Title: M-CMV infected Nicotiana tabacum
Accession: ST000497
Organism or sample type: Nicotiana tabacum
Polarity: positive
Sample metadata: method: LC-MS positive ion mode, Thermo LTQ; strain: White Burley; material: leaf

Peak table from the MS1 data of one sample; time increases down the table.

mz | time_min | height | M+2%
824.6 | 6.28 | 1.1e4 | -
853.4 | 6.28 | 1.1e4 | -
654.6 | 6.28 | 1.1e4 | -
897.6 | 6.28 | 1.0e4 | -
900.8 | 6.28 | 1.0e4 | -
866.9 | 6.28 | 1.0e4 | -
697.8 | 6.28 | 9.0e3 | -
882.4 | 6.29 | 2.8e4 | -
698.4 | 6.29 | 2.1e4 | -
836.6 | 6.29 | 1.5e4 | -
903.5 | 6.29 | 1.3e4 | -
863.6 | 6.29 | 1.2e4 | -
312.5 | 6.29 | 1.0e4 | -
834.5 | 6.29 | 3.7e4 | -
760.3 | 6.29 | 1.4e4 | -
605.8 | 6.29 | 1.2e4 | -
850.4 | 6.30 | 2.7e4 | -
865.2 | 6.30 | 2.4e4 | -
849.5 | 6.30 | 1.5e4 | -
905.4 | 6.30 | 1.4e4 | -
573.3 | 6.31 | 1.6e4 | -
935.1 | 6.31 | 8.9e3 | -
139.1 | 6.32 | 3.1e4 | -
206.1 | 6.32 | 1.8e4 | -
209.2 | 6.32 | 1.6e4 | -
93.0 | 6.32 | 4.7e4 | -
286.7 | 6.32 | 1.4e4 | -
86.4 | 6.33 | 1.4e4 | -
286.2 | 6.33 | 1.2e4 | -
376.2 | 6.33 | 9.5e3 | -
201.0 | 6.34 | 3.4e4 | -
125.0 | 6.34 | 2.0e4 | -
105.0 | 6.34 | 1.7e4 | -
218.1 | 6.34 | 1.1e4 | -
331.3 | 6.34 | 9.4e3 | -
203.1 | 6.35 | 3.3e4 | -
288.1 | 6.35 | 1.1e4 | -
92.1 | 6.35 | 9.3e3 | -
272.1 | 6.35 | 8.9e3 | -
191.1 | 6.35 | 8.8e3 | -
237.1 | 6.35 | 8.6e3 | -
82.9 | 6.36 | 1.1e4 | -
105.9 | 6.36 | 2.3e4 | -
97.8 | 6.37 | 3.9e4 | -
202.1 | 6.37 | 2.9e4 | -
297.0 | 6.37 | 9.3e3 | -
194.0 | 6.38 | 2.2e4 | -
298.0 | 6.39 | 1.1e4 | -
295.1 | 6.39 | 2.4e4 | -
240.0 | 6.39 | 9.2e3 | -
309.2 | 6.39 | 9.1e3 | -
324.2 | 6.41 | 1.0e4 | -
165.0 | 6.42 | 2.3e4 | -
94.1 | 6.42 | 1.3e4 | -
233.2 | 6.43 | 9.0e3 | -
200.1 | 6.44 | 2.3e4 | -
80.2 | 6.44 | 1.0e4 | -
219.1 | 6.44 | 9.7e3 | -
266.1 | 6.44 | 9.6e3 | -
295.9 | 6.45 | 1.5e4 | -
299.1 | 6.45 | 8.5e3 | -
186.1 | 6.47 | 5.0e4 | -
213.0 | 6.47 | 1.9e4 | -
188.0 | 6.47 | 1.6e4 | -
232.1 | 6.47 | 1.0e4 | -
212.1 | 6.48 | 1.3e4 | -
184.1 | 6.49 | 3.2e4 | -
310.0 | 6.50 | 1.2e4 | -
309.1 | 6.52 | 8.7e3 | -
303.5 | 6.54 | 2.9e4 | -
211.0 | 6.54 | 1.1e4 | -
207.1 | 6.55 | 1.1e4 | -
287.0 | 6.59 | 2.1e4 | -
162.1 | 6.61 | 1.4e4 | -
95.3 | 6.64 | 1.7e4 | -
303.4 | 6.64 | 1.2e4 | -
96.1 | 6.77 | 2.2e4 | -
303.5 | 6.82 | 1.4e4 | -
209.9 | 6.86 | 2.8e4 | -
303.5 | 7.00 | 1.0e4 | -
